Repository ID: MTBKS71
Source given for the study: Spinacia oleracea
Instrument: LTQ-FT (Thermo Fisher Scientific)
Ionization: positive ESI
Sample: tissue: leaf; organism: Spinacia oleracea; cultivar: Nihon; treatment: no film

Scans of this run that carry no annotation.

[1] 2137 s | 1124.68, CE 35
863.48:33 864.50:34 898.52:27 899.49:15 948.64:16 949.54:21 967.65:11 994.52:68 995.53:90 1037.52:38 1038.54:67 1061.67:17 1062.75:17 1065.51:779 1066.53:999 1067.54:49 1095.48:26 1096.49:37 1105.57:184 1106.53:245 1107.54:16

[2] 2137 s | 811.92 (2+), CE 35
308.26:58 421.25:24 538.42:24 611.57:41 658.14:24 666.19:286 667.00:201 671.53:36 680.16:721 680.93:657 722.69:176 723.49:203 727.71:68 728.51:113 736.72:999 737.46:981 780.01:36 788.77:313 793.20:55 794.00:135 794.93:57 994.45:39 995.34:48 996.32:33 1065.40:85 1066.44:110 1067.40:78 1164.41:140 1165.41:316 1166.48:198 1167.49:35 1221.40:58 1222.48:157 1223.46:105 1224.38:40 1360.60:26

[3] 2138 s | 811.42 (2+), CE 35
308.15:25 421.19:13 439.00:18 456.25:21 533.13:12 657.59:12 658.27:13 666.12:227 666.90:35 671.74:24 680.05:679 680.92:142 713.77:20 722.62:189 723.50:50 727.59:50 728.55:38 736.61:999 737.43:178 763.90:14 787.82:65 788.48:136 793.15:53 793.87:57 994.41:41 995.39:24 1038.45:14 1065.41:77 1066.46:58 1067.57:19 1164.42:143 1165.46:155 1166.49:58 1221.50:86 1222.42:115 1223.37:29

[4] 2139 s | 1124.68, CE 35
820.45:10 863.42:27 864.46:40 882.43:14 899.48:19 949.51:21 967.66:13 994.56:28 995.54:104 1037.77:28 1038.61:62 1062.65:25 1064.93:15 1065.79:428 1066.61:999 1067.58:80 1078.55:13 1096.61:45 1105.67:81 1106.60:272 1107.64:17

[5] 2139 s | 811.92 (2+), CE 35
290.21:11 308.26:21 421.34:19 657.48:21 658.56:12 666.13:109 666.91:108 671.03:12 671.94:19 680.15:404 680.77:226 681.43:81 722.70:92 723.54:79 728.42:75 736.98:999 737.92:92 788.27:94 788.91:84 793.33:43 794.05:92 994.46:17 995.38:39 996.47:14 1065.41:34 1066.41:82 1067.42:40 1164.44:76 1165.44:162 1166.42:93 1167.54:26 1221.53:45 1222.49:72 1223.42:57 1224.41:13 1360.52:12

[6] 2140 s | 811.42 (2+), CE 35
308.29:27 456.18:23 538.26:23 658.04:20 666.09:216 666.88:36 671.41:16 680.07:630 680.97:110 713.89:17 722.72:191 723.55:19 727.69:57 728.43:42 736.59:999 737.45:168 780.12:20 788.12:120 788.94:51 792.61:25 793.25:48 794.02:40 994.34:35 995.48:21 1065.35:81 1066.37:60 1067.43:15 1137.38:16 1164.44:183 1165.40:158 1166.46:37 1221.53:91 1222.49:77 1223.44:41 1358.71:17 1359.64:15

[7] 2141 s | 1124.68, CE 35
863.45:16 864.42:34 881.62:11 899.59:18 948.39:11 949.54:19 994.50:37 995.60:88 1037.62:24 1038.59:50 1062.65:18 1065.56:320 1066.58:999 1067.55:70 1078.59:11 1096.61:35 1105.56:67 1106.58:250 1107.60:18

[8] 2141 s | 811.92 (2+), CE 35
308.16:25 309.24:14 421.14:16 439.13:17 538.39:15 658.16:18 666.26:144 666.99:86 671.81:18 680.19:471 680.94:267 682.00:17 714.58:14 722.73:112 723.48:83 728.05:64 736.93:999 737.94:88 780.36:16 787.89:13 788.62:161 793.59:74 794.57:31 994.35:21 995.42:38 1065.42:42 1066.48:70 1067.45:29 1164.45:84 1165.45:177 1166.46:78 1167.49:19 1221.51:41 1222.50:81 1223.44:39 1359.52:19

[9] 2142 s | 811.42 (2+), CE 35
290.19:16 308.29:27 456.18:21 538.34:16 626.30:14 657.87:14 666.09:260 666.87:47 671.09:26 680.08:672 681.00:127 714.12:15 722.60:177 723.47:59 727.62:48 728.44:33 736.55:999 737.41:262 780.21:22 787.77:74 788.58:127 792.66:30 793.27:68 793.91:35 994.36:40 995.38:26 1065.36:92 1066.41:58 1067.54:14 1164.46:206 1165.45:143 1166.44:38 1181.44:17 1221.46:103 1222.52:99 1223.54:23

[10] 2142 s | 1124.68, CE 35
863.40:27 864.43:28 899.53:15 948.61:10 949.57:18 994.49:48 995.49:74 1037.47:24 1038.54:49 1062.63:19 1065.50:412 1066.50:999 1067.65:74 1095.39:11 1096.49:43 1105.68:96 1106.57:249 1107.63:21

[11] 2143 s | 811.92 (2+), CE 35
308.14:44 538.16:24 539.42:20 609.23:22 666.43:306 667.44:34 671.07:23 672.00:28 680.19:658 680.96:412 682.53:24 722.93:293 723.95:24 728.04:75 728.97:43 736.69:999 737.46:674 780.14:28 788.52:234 789.50:39 793.14:36 794.07:126 994.37:38 995.42:63 996.44:23 1065.47:55 1066.43:109 1067.45:48 1164.58:141 1165.49:225 1166.53:118 1167.48:26 1221.47:49 1222.49:135 1223.45:76 1359.48:26

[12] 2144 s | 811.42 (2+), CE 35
308.23:42 421.18:22 439.18:15 456.04:18 538.31:15 657.70:20 666.07:245 666.83:43 679.76:245 680.44:512 681.38:27 722.63:153 723.45:37 727.40:30 728.18:39 736.62:999 737.44:198 780.36:17 788.13:138 788.94:65 792.67:22 793.32:26 794.10:49 994.42:42 995.46:36 1065.43:64 1066.40:70 1067.47:26 1136.49:16 1137.51:15 1164.41:147 1165.47:167 1166.55:57 1221.53:83 1222.48:87 1223.56:24

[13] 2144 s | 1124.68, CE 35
863.40:23 864.47:38 899.55:16 948.55:12 949.60:24 967.58:10 994.46:39 995.59:89 1037.63:25 1038.56:64 1062.61:22 1065.54:419 1066.58:999 1067.55:89 1078.33:12 1095.49:13 1096.58:31 1105.65:118 1106.59:265 1107.63:27

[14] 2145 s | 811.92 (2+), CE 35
308.27:40 439.03:24 533.48:21 666.23:199 666.93:106 671.55:28 680.27:699 681.00:310 714.07:21 714.96:21 722.73:129 723.38:81 724.04:19 727.98:87 736.75:999 737.43:537 738.29:36 781.37:24 788.57:232 789.43:24 793.60:67 794.62:68 994.36:42 995.40:41 1065.30:73 1066.38:96 1067.36:42 1137.47:19 1164.44:90 1165.43:257 1166.45:127 1167.32:25 1221.43:48 1222.47:124 1223.48:65 1224.52:23

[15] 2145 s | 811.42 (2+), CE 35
308.21:43 439.26:18 533.58:22 538.19:30 626.37:16 658.39:16 666.15:246 667.02:79 671.07:20 671.87:28 680.08:691 680.88:200 722.34:84 722.99:176 727.70:56 728.46:41 736.65:999 737.41:266 780.50:21 787.72:39 788.43:115 789.21:56 792.70:33 793.63:99 994.32:34 995.32:53 1065.41:95 1066.39:69 1067.36:24 1164.47:144 1165.49:225 1166.51:42 1221.50:67 1222.42:116 1223.54:59 1359.63:24

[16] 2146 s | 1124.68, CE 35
767.41:11 863.37:41 864.47:38 881.41:16 898.62:22 899.49:15 948.52:17 949.51:20 994.57:67 995.54:81 1037.58:41 1038.53:59 1061.65:12 1062.68:20 1065.60:822 1066.56:999 1067.58:73 1077.67:11 1078.58:11 1095.55:27 1096.61:35 1105.57:176 1106.55:257 1107.55:14

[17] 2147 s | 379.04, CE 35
309.96:569 310.97:999

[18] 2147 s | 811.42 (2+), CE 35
308.20:32 421.25:20 439.33:13 456.20:21 533.28:14 657.96:14 665.77:99 666.51:154 671.45:39 680.03:788 680.99:117 722.32:87 723.06:146 727.64:51 728.46:52 736.55:999 737.41:208 780.47:19 787.74:73 788.46:147 793.09:79 793.94:60 994.39:33 995.46:18 1065.40:98 1066.37:67 1067.43:15 1136.46:17 1164.45:185 1165.40:171 1166.43:48 1221.44:93 1222.49:84 1223.49:37 1358.41:13 1359.52:16

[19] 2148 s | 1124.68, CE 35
864.41:40 882.43:11 898.70:11 899.50:15 948.72:10 949.56:19 967.52:12 994.49:24 995.52:78 1037.72:13 1038.63:61 1039.59:11 1062.46:21 1065.76:272 1066.56:999 1067.57:107 1096.62:32 1105.57:28 1106.59:281 1107.59:24

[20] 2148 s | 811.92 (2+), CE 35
308.14:39 396.23:16 533.50:20 666.20:235 666.97:90 667.83:16 671.50:35 672.31:24 680.14:744 680.93:328 714.08:27 722.80:186 723.54:103 728.12:118 728.80:39 736.69:999 737.45:582 779.97:19 788.53:274 789.41:33 793.24:29 793.93:117 994.30:35 995.37:54 1065.30:72 1066.36:108 1067.38:34 1164.36:108 1165.42:285 1166.44:121 1167.48:25 1182.76:20 1221.55:61 1222.50:105 1223.51:57 1359.58:18

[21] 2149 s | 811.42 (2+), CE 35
308.12:38 439.21:21 456.20:22 538.27:19 611.47:23 626.22:17 657.44:22 666.04:234 666.82:50 671.06:16 680.01:670 680.92:142 714.62:19 722.31:87 722.97:117 727.65:80 728.53:20 736.53:999 737.35:184 788.07:196 788.80:45 793.12:67 793.90:37 994.40:47 995.35:28 1065.38:95 1066.43:65 1067.45:19 1136.49:18 1137.46:19 1164.44:202 1165.49:149 1166.48:42 1221.45:100 1222.48:90 1223.53:44

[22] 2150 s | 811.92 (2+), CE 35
308.30:38 421.16:17 456.22:28 538.31:16 539.17:18 666.21:209 667.02:121 671.42:19 680.19:611 680.98:351 722.26:44 723.01:210 724.00:27 728.10:98 736.71:999 737.44:513 764.57:22 788.55:222 789.39:32 793.60:88 794.33:57 994.29:29 995.39:47 996.31:22 1065.38:45 1066.46:112 1067.44:45 1137.42:24 1164.49:111 1165.46:246 1166.47:127 1167.53:20 1221.41:49 1222.48:176 1223.48:58 1359.54:22

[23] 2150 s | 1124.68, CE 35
768.44:12 863.50:13 864.45:34 881.59:11 899.66:14 949.38:30 967.63:11 994.50:22 995.54:89 1037.70:12 1038.62:52 1062.75:17 1065.69:206 1066.53:999 1067.52:88 1078.52:14 1096.56:43 1105.88:38 1106.60:270 1107.68:25

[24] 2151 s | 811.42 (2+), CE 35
308.27:30 421.14:15 439.16:22 456.24:19 538.36:22 609.28:15 658.08:16 666.06:257 666.93:34 671.51:31 680.02:704 680.90:151 713.66:17 722.61:217 723.52:31 727.59:39 728.39:29 736.58:999 737.38:198 787.69:97 788.51:108 792.67:35 793.45:61 794.39:14 994.37:46 995.42:29 1065.37:90 1066.37:55 1067.34:18 1136.50:16 1164.43:215 1165.44:147 1166.46:44 1221.46:112 1222.50:97 1223.51:28

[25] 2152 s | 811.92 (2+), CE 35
308.24:27 309.24:19 421.22:21 611.54:21 666.14:215 666.91:147 671.65:34 680.41:999 681.32:116 682.17:24 722.73:145 723.46:162 727.72:39 728.33:55 736.73:814 737.44:656 738.35:25 788.27:134 789.04:152 793.47:79 794.37:73 994.33:33 995.31:53 996.38:34 1065.35:53 1066.36:82 1067.42:44 1164.42:79 1165.45:248 1166.49:155 1167.61:31 1221.42:43 1222.44:109 1223.44:92 1224.42:35 1359.66:28

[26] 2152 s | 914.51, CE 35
438.96:423 489.05:163 763.69:999 764.68:161 873.24:437 881.91:382

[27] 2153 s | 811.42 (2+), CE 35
308.29:29 421.28:20 439.13:15 456.17:18 538.37:16 658.14:19 666.00:235 666.94:44 671.49:36 679.70:372 680.46:451 681.40:27 682.36:18 713.71:17 722.60:189 723.43:36 727.69:62 728.49:32 736.54:999 737.47:150 780.18:23 787.64:86 788.42:120 793.12:91 794.04:61 994.43:44 995.49:36 1065.41:96 1066.40:58 1067.35:22 1164.42:201 1165.49:136 1166.45:47 1221.47:88 1222.47:78 1223.41:29

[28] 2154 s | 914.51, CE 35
439.13:999 586.61:86 632.89:203 652.68:102 751.94:257 763.92:234 764.82:171 787.00:41 861.29:217 876.07:226

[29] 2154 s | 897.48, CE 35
317.19:465 436.96:422 474.30:523 671.36:783 735.67:255 781.34:560 799.18:175 827.06:364 829.72:250 865.49:763 880.34:999

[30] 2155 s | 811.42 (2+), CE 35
308.15:52 439.15:22 456.20:36 533.42:23 538.13:29 657.55:22 666.09:326 666.90:63 671.21:23 679.77:430 680.43:772 681.41:46 722.64:233 723.47:49 727.90:146 736.27:592 736.95:999 737.93:32 780.26:39 788.06:252 788.89:76 792.64:44 793.45:108 794.26:32 994.32:61 995.40:45 1065.48:122 1066.46:78 1136.46:32 1137.52:31 1164.42:264 1165.44:215 1166.46:73 1221.45:144 1222.48:134 1223.54:45

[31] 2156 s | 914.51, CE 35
439.33:999 492.36:264 553.09:225 728.98:669 867.54:119

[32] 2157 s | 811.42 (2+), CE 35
308.09:36 421.29:13 439.13:24 533.43:12 538.19:29 555.20:13 609.17:14 665.78:94 666.40:156 671.48:20 680.06:640 680.91:85 682.52:17 722.35:80 723.01:132 727.88:85 736.56:999 737.47:152 780.50:22 788.07:140 788.94:33 793.17:61 794.00:35 795.12:13 994.45:39 995.40:24 1037.25:12 1065.40:85 1066.42:54 1067.54:17 1164.47:150 1165.52:132 1166.55:49 1221.47:102 1222.44:90 1223.50:25

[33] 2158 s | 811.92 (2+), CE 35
308.22:36 421.18:20 439.25:20 538.18:23 611.62:19 657.99:31 666.25:262 667.01:127 671.57:38 680.20:690 680.94:419 682.15:22 722.77:210 723.48:107 727.71:32 728.47:70 736.71:999 737.43:564 780.34:26 788.47:228 789.48:40 793.56:110 794.38:65 994.41:41 995.44:50 1065.32:55 1066.41:110 1067.41:57 1164.59:130 1165.45:249 1166.46:117 1167.49:27 1221.48:52 1222.46:126 1223.44:84 1224.33:29

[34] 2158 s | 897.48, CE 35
524.32:835 527.11:241 570.18:644 689.31:999 859.67:961 879.37:265

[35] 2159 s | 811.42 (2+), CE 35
290.23:12 308.25:31 421.20:15 439.10:13 456.15:14 657.64:17 666.06:203 667.00:43 671.33:17 671.97:16 680.09:665 680.97:135 722.61:199 723.47:44 727.28:20 727.97:52 736.57:999 737.43:156 788.09:138 788.91:35 792.60:17 793.37:60 794.14:39 994.40:50 995.45:40 1065.32:79 1066.32:63 1067.37:19 1137.49:15 1164.47:192 1165.48:164 1166.44:35 1221.47:91 1222.53:82 1223.57:34 1358.71:19

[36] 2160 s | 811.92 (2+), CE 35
308.18:44 456.18:28 533.54:24 538.28:28 657.91:37 666.20:233 666.93:152 671.81:40 680.18:715 680.98:467 722.77:135 723.50:158 728.00:103 728.82:27 736.66:999 737.48:693 788.56:262 789.48:36 793.17:62 794.03:100 794.95:24 994.33:42 995.45:65 996.44:29 1065.40:68 1066.50:106 1067.45:57 1164.57:137 1165.45:262 1166.42:154 1167.45:38 1221.57:70 1222.46:144 1223.46:123 1224.55:34 1359.52:29

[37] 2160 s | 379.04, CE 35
309.92:562 310.91:999

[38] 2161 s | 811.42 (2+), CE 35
308.12:32 439.26:19 456.26:28 555.15:23 658.06:19 665.79:100 666.41:141 679.74:307 680.43:507 681.41:17 714.09:23 715.12:16 722.64:175 723.52:44 727.50:23 728.52:57 736.65:999 737.44:180 788.13:176 788.99:45 792.98:59 793.92:63 994.33:40 995.46:29 1065.40:82 1066.43:55 1067.40:17 1136.58:17 1137.56:17 1164.47:170 1165.53:162 1166.46:58 1221.49:79 1222.48:77 1223.52:33 1359.57:27

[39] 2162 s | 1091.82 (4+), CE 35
597.54:201 617.31:282 678.30:273 750.65:415 928.89:927 956.47:500 1011.33:963 1030.45:173 1061.46:217 1073.56:617 1137.95:999 1221.49:644 1362.49:837 1550.78:361 1665.72:320

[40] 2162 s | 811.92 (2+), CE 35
308.18:32 533.77:15 538.17:16 609.82:14 657.87:26 666.21:123 666.94:124 680.43:666 681.52:93 682.82:18 722.77:96 723.47:122 727.64:17 728.31:67 737.02:999 737.94:122 764.78:13 781.35:15 788.60:169 789.41:22 793.81:121 795.10:13 994.38:22 995.47:35 996.33:16 1065.36:33 1066.42:87 1067.49:53 1164.59:98 1165.45:155 1166.41:114 1167.53:20 1221.53:41 1222.50:91 1223.49:85 1224.49:13
